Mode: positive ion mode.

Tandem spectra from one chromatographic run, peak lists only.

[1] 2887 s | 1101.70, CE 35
339.26	50
372.24	25
391.32	28
485.31	220
486.29	84
504.31	39
514.37	26
607.33	98
647.23	313
665.26	1000
745.48	23
834.49	25
891.44	88
892.49	51
970.51	70
988.55	44
1043.58	166
1083.64	334

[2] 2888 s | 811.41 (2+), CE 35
666.10	115
679.84	281
680.57	303
722.61	107
727.96	65
736.61	1000
737.40	197
788.17	212
793.24	58
793.98	58
801.69	54
994.48	41
1065.55	65
1066.50	42
1164.53	134
1165.56	118
1221.64	61
1222.58	53

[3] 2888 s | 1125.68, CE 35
865.56	25
995.66	48
996.59	72
1038.69	23
1039.59	33
1066.08	122
1066.79	728
1067.69	1000
1096.73	30
1097.72	43
1106.62	128
1107.67	267

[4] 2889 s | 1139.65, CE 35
1010.49	46
1053.74	21
1081.59	1000
1111.55	28
1121.58	381

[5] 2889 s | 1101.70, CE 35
339.23	57
357.23	31
391.26	40
485.23	198
486.28	81
504.28	46
607.33	112
632.23	42
647.33	355
665.28	1000
745.31	32
891.39	74
892.49	76
970.47	74
988.40	59
1043.56	171
1073.58	39
1083.56	290

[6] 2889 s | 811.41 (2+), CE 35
666.08	200
680.10	773
681.06	105
722.66	154
736.30	947
737.01	1000
788.11	296
788.95	85
793.29	113
793.98	65
801.78	93
994.49	66
1065.56	100
1066.55	59
1164.56	258
1165.59	135
1221.64	126
1222.59	73

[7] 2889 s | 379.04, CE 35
310.03	332
310.98	1000

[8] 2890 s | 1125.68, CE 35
864.49	24
995.67	72
996.64	56
1038.67	34
1039.67	42
1066.14	225
1066.85	1000
1067.73	805
1096.74	37
1097.65	36
1106.65	261
1107.69	243

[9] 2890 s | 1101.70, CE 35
339.30	51
372.21	29
485.28	212
486.21	54
504.32	46
514.33	29
607.28	77
632.53	29
647.22	313
665.34	1000
834.36	29
891.43	65
892.47	44
970.46	66
988.34	33
1043.54	142
1073.49	50
1083.61	345

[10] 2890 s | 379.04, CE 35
310.13	398
311.03	1000

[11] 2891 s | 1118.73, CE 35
654.07	387
655.65	141
713.70	426
736.58	218
763.89	411
849.50	289
852.76	404
877.66	427
910.75	501
962.90	478
982.24	499
992.48	175
1007.56	220
1027.38	403
1074.65	197
1089.82	282
1091.48	1000
1100.70	123

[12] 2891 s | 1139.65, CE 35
1010.46	39
1053.69	34
1081.59	1000
1111.72	25
1121.60	410

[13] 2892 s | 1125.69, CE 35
995.68	57
996.72	30
1038.62	34
1066.63	1000
1067.66	369
1096.61	34
1106.64	217
1107.65	101

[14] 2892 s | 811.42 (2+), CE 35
666.19	137
680.14	506
681.01	120
722.72	137
727.72	42
736.67	1000
737.41	212
787.84	71
788.47	185
793.58	102
802.26	41
1065.53	59
1066.39	44
1164.54	131
1165.56	146
1166.57	35
1221.69	35
1222.62	54

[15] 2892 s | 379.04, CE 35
309.96	330
310.95	1000

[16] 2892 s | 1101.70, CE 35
339.34	55
391.31	45
485.41	215
486.25	93
504.35	34
514.41	33
598.31	32
607.27	89
632.44	42
647.30	320
665.25	1000
745.36	26
891.44	80
892.50	34
970.52	66
988.46	57
1043.43	187
1083.56	313

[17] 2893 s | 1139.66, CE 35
1010.58	36
1053.67	30
1081.58	1000
1111.77	26
1121.63	410

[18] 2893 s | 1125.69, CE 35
864.55	23
994.99	21
995.66	64
996.69	33
1038.74	34
1039.78	21
1065.99	145
1066.67	1000
1067.67	548
1096.66	30
1097.79	20
1106.64	265
1107.70	136

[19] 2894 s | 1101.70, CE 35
339.25	75
357.22	34
391.37	33
485.36	201
486.29	65
504.45	42
514.30	46
536.24	34
598.36	48
607.36	78
647.34	296
665.30	1000
891.47	74
892.53	56
970.61	69
988.43	55
1043.55	215
1083.54	336

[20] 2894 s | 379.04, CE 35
309.99	280
310.97	1000

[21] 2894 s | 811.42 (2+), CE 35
666.17	180
680.16	744
680.96	172
722.69	162
727.94	105
736.35	646
737.02	1000
788.25	286
789.04	74
793.50	154
801.80	64
994.43	71
1065.46	94
1066.50	85
1164.53	176
1165.59	170
1221.54	78
1222.56	96

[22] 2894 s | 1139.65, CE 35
1010.50	41
1053.51	29
1081.55	1000
1111.59	40
1121.63	376

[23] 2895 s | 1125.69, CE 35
995.68	62
996.63	68
1038.59	34
1039.64	42
1063.77	21
1066.05	176
1066.78	1000
1067.68	900
1096.66	38
1097.74	38
1106.62	214
1107.67	285

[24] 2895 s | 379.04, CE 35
309.96	288
310.95	1000

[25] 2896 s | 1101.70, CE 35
339.18	67
391.26	40
485.28	247
486.33	73
504.35	50
514.24	32
598.23	34
607.29	97
647.29	337
665.27	1000
745.44	47
891.46	86
892.30	59
970.42	89
988.47	44
1043.43	148
1073.45	45
1083.59	414

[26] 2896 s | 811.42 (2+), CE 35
665.80	53
666.46	109
679.77	163
680.47	435
722.67	129
727.80	53
736.65	1000
737.46	230
788.37	220
793.32	72
801.91	53
994.38	40
1065.52	66
1164.55	165
1165.56	102
1166.57	42
1221.65	39
1222.63	60

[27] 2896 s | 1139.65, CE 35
1010.59	37
1053.58	29
1081.59	1000
1111.73	21
1121.65	386

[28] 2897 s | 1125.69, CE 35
995.61	69
996.72	66
1038.64	29
1039.75	40
1066.60	728
1067.62	1000
1096.72	25
1097.67	40
1106.63	174
1107.68	243

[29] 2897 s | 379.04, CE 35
310.05	379
311.00	1000

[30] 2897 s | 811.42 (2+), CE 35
665.79	53
666.47	135
680.10	620
680.95	195
722.79	191
727.90	74
736.38	566
737.09	1000
787.82	75
788.57	166
793.24	81
794.12	55
1065.48	86
1066.51	67
1164.57	190
1165.54	148
1221.62	99
1222.61	70

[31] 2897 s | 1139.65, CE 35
1010.53	41
1053.59	26
1081.59	1000
1111.53	30
1121.60	366

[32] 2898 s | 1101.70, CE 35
391.32	41
485.29	198
486.21	66
504.37	50
514.31	31
607.32	105
632.28	51
647.27	331
665.27	1000
745.38	40
859.35	29
891.33	50
892.45	83
970.42	69
988.43	41
1043.52	219
1073.42	50
1083.64	383

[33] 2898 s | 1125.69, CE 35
864.55	20
995.63	71
996.63	36
1038.52	27
1039.62	26
1066.60	1000
1067.65	562
1096.69	28
1097.73	22
1106.72	218
1107.72	154

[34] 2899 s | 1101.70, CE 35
339.16	57
391.21	31
485.27	149
486.15	58
504.29	56
607.36	80
619.45	25
632.39	41
647.35	264
665.27	1000
745.32	41
873.45	30
891.40	49
892.35	62
970.53	58
988.53	33
1043.47	140
1083.52	296

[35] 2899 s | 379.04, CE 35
309.92	320
310.93	1000

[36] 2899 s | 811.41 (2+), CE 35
666.12	117
667.01	41
679.81	192
680.55	356
722.73	119
736.66	1000
737.53	166
787.89	72
788.50	153
793.18	73
794.10	46
1065.51	56
1066.56	56
1164.57	118
1165.64	104
1166.58	37
1221.62	58
1222.59	37

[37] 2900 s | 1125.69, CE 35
995.57	55
996.71	60
1038.63	26
1039.66	35
1066.58	784
1067.61	1000
1096.68	27
1097.71	35
1106.69	175
1107.69	253

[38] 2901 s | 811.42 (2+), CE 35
665.82	68
666.48	72
680.15	531
680.98	119
722.69	167
727.65	51
736.66	1000
737.49	254
787.83	65
788.53	138
793.26	97
794.03	68
1066.61	50
1164.55	149
1165.65	122
1166.60	50
1221.52	75
1222.64	73

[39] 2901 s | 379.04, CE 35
309.97	331
310.94	1000

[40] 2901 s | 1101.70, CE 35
339.21	58
485.28	217
486.30	85
504.23	32
514.21	27
536.21	28
598.33	29
607.33	113
632.30	38
647.27	345
665.20	1000
891.32	81
892.41	77
970.46	92
988.38	61
1043.49	173
1073.50	67
1083.73	358

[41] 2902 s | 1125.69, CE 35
864.67	23
995.77	81
996.72	31
1038.82	42
1066.12	169
1066.77	1000
1067.65	378
1096.65	46
1106.62	304
1107.68	119

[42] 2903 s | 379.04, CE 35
310.13	427
311.03	1000

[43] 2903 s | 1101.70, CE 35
339.25	80
485.29	205
486.28	69
504.29	30
514.24	28
598.32	36
607.23	103
619.44	54
632.36	48
647.45	296
665.30	1000
834.54	38
891.44	73
892.51	72
970.58	55
988.44	48
1043.39	164
1083.48	380

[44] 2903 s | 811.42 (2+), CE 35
666.09	136
680.12	529
680.92	74
722.73	124
723.55	32
727.74	50
736.60	1000
737.41	172
788.18	159
793.25	68
801.72	56
994.46	42
1065.55	66
1066.61	39
1164.59	136
1165.62	117
1221.59	56
1222.60	51

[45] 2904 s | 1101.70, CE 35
339.24	62
485.32	205
486.35	82
504.19	50
514.22	47
607.26	115
632.27	48
647.22	369
665.20	1000
745.30	35
891.45	78
892.45	43
970.46	61
988.49	57
1042.96	33
1043.62	156
1073.53	42
1083.61	388

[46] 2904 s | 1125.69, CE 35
864.58	27
995.61	56
996.58	69
1038.79	24
1039.67	42
1066.59	840
1067.64	1000
1096.59	24
1097.72	22
1106.65	199
1107.67	269

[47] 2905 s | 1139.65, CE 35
1010.67	34
1053.58	24
1081.57	1000
1111.71	32
1121.60	348

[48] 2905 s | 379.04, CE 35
310.12	395
311.03	1000

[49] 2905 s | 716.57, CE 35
310.25	29
428.93	57
478.41	24
536.43	24
554.32	1000
575.49	22
684.31	25
698.19	26

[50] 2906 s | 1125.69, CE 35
864.58	21
995.67	76
996.63	37
1038.70	28
1039.63	23
1066.62	1000
1067.64	564
1096.65	35
1097.65	21
1106.67	217
1107.67	159

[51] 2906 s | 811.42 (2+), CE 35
666.07	190
680.10	782
680.94	138
722.47	96
723.13	116
728.03	71
736.32	864
737.07	1000
788.16	287
789.04	80
793.20	103
794.11	67
801.78	68
1065.49	138
1164.53	289
1165.59	171
1166.65	63
1221.55	107

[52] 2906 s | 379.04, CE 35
310.06	400
310.96	1000

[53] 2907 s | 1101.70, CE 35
339.37	46
372.26	38
485.25	184
486.24	76
504.33	42
514.38	33
598.25	25
607.32	81
647.22	296
665.35	1000
891.41	86
892.41	70
970.50	74
988.55	66
1042.91	27
1043.53	192
1083.64	311

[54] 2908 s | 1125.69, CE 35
864.54	23
865.55	22
995.68	67
996.75	65
1038.61	38
1039.74	43
1063.61	20
1066.05	144
1066.80	884
1067.67	1000
1096.76	31
1097.66	40
1106.60	202
1107.62	284

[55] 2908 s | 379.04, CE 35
309.96	347
310.97	1000

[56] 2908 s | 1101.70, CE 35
339.12	58
357.32	46
391.28	42
485.24	222
486.25	63
504.38	48
598.43	33
607.33	100
647.31	347
665.36	1000
745.41	34
873.44	38
891.43	93
892.40	68
970.41	73
1042.97	33
1043.57	123
1083.58	352

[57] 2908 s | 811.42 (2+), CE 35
666.26	118
679.85	171
680.52	342
722.46	55
723.09	81
727.63	46
736.68	1000
737.54	192
788.18	190
789.08	53
793.56	90
801.79	47
1065.52	50
1066.43	67
1164.59	133
1165.64	91
1221.59	56
1222.46	43

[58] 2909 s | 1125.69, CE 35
995.57	50
996.72	61
1039.70	38
1066.03	92
1066.74	596
1067.65	1000
1096.67	27
1097.68	35
1106.60	142
1107.65	245

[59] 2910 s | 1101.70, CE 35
339.26	51
485.30	151
486.29	86
504.27	30
598.15	36
607.43	114
632.26	42
647.28	318
665.24	1000
745.62	28
891.31	98
892.30	58
970.40	32
988.47	41
1042.87	27
1043.49	213
1073.62	45
1083.70	335

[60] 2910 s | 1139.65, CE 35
1010.53	44
1053.58	42
1081.55	1000
1111.69	29
1121.60	362

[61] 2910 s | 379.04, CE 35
310.05	376
310.98	1000

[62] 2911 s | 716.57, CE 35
536.41	94
554.40	1000

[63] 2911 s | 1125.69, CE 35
864.54	26
899.60	21
995.71	71
996.67	39
1038.64	41
1039.69	30
1065.91	111
1066.70	1000
1067.63	655
1096.64	43
1106.65	248
1107.67	179

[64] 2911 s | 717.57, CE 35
267.44	117
281.18	87
297.97	73
342.18	177
355.18	62
371.05	146
429.25	150
430.10	145
444.99	82
445.93	224
535.41	106
555.00	1000
555.68	279
617.62	118
648.42	83
659.57	122
676.52	57
699.25	251

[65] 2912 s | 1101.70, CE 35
339.21	37
357.36	33
372.25	34
391.22	45
485.36	240
486.18	65
504.22	39
607.28	80
647.27	349
665.25	1000
745.09	41
891.46	87
892.48	60
970.57	66
988.44	49
1043.41	183
1073.61	62
1083.57	378

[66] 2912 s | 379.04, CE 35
310.07	380
311.03	1000

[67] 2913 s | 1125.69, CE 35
864.54	31
899.64	20
995.75	62
996.66	57
1038.68	35
1039.67	27
1065.99	145
1066.67	1000
1067.64	938
1096.62	36
1097.76	40
1106.61	257
1107.69	256

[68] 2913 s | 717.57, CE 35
267.10	47
282.10	62
356.08	75
369.32	47
372.07	152
427.36	50
429.15	79
429.99	306
444.95	69
446.24	76
464.95	51
537.33	56
553.54	46
554.50	160
555.52	1000
561.25	51
600.42	46
623.59	97

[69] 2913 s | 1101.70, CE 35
339.24	76
391.24	38
485.30	191
486.29	65
504.26	38
514.14	30
607.23	70
632.31	25
647.25	273
665.30	1000
745.20	36
891.50	91
892.49	59
970.45	61
988.46	55
1043.47	222
1073.61	46
1083.62	322

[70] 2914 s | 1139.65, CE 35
1010.67	41
1053.58	23
1081.56	1000
1111.72	25
1121.62	378

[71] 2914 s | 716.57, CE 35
536.48	71
554.34	1000

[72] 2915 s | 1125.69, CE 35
864.52	22
995.07	28
995.73	57
996.72	42
1038.59	33
1039.68	28
1066.61	1000
1067.64	669
1096.68	32
1097.74	22
1106.62	206
1107.65	182

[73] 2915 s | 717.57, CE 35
267.26	115
278.97	48
282.20	103
341.33	172
346.56	49
355.32	129
356.27	91
429.94	113
445.51	187
446.16	126
506.48	165
521.50	46
537.63	65
555.32	1000
556.01	163
573.17	57
686.26	80
699.54	139

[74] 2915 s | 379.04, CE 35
310.00	304
310.98	1000
